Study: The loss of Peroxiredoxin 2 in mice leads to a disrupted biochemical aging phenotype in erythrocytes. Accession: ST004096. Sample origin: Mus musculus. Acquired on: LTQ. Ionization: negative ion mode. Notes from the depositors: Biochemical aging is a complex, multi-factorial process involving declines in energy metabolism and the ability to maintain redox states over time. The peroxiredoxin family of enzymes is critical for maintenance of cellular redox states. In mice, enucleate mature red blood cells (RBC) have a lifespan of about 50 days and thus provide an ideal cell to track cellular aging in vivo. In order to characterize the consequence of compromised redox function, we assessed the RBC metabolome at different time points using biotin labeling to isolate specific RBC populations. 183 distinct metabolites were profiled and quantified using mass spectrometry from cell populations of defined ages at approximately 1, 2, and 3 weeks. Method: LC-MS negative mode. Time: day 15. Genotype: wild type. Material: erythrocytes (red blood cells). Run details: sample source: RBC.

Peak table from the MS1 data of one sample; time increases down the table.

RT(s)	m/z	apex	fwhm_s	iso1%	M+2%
279	250.2	2.4e3	8	-	-
279	246.3	2.3e3	9	-	-
279	859.9	1.9e3	3	-	-
279	373.6	1.6e3	16	-	-
279	370.4	1.3e3	2	-	-
279	553.1	1.0e3	3	-	-
279	340.1	9.6e2	4	-	-
279	376.9	7.3e3	2	29	-
279	329.3	4.9e3	3	-	-
279	586.9	3.5e3	2	33	-
279	331.1	2.6e3	1	-	-
279	588.9	1.5e3	3	-	-
279	325.3	1.5e3	9	-	-
279	353.8	1.4e3	5	-	-
279	478.3	1.3e3	5	-	-
279	609.3	1.3e3	2	-	-
279	348.3	1.2e3	3	-	-
279	872.9	1.2e3	3	-	-
279	338.5	1.2e3	4	-	-
279	447.2	1.2e3	1	-	-
279	530.3	1.1e3	3	-	-
280	315.0	2.3e3	5	-	-
280	586.2	1.8e3	3	-	-
280	350.5	1.8e3	4	-	-
280	474.8	1.5e3	4	-	-
280	354.7	1.4e3	8	-	-
280	437.8	1.3e3	3	-	-
280	339.2	1.2e3	7	-	-
280	386.8	1.2e3	5	-	-
280	276.4	1.1e3	3	-	-
280	482.6	1.0e3	5	-	-
280	595.1	1.0e3	2	-	-
280	674.5	9.9e2	4	-	-
280	713.1	9.6e2	3	-	-
280	266.4	6.0e3	3	-	-
280	267.3	2.2e3	8	-	-
280	421.0	1.6e3	3	-	-
280	399.0	1.6e3	4	-	-
280	450.4	1.3e3	4	-	-
280	566.2	1.3e3	3	-	-
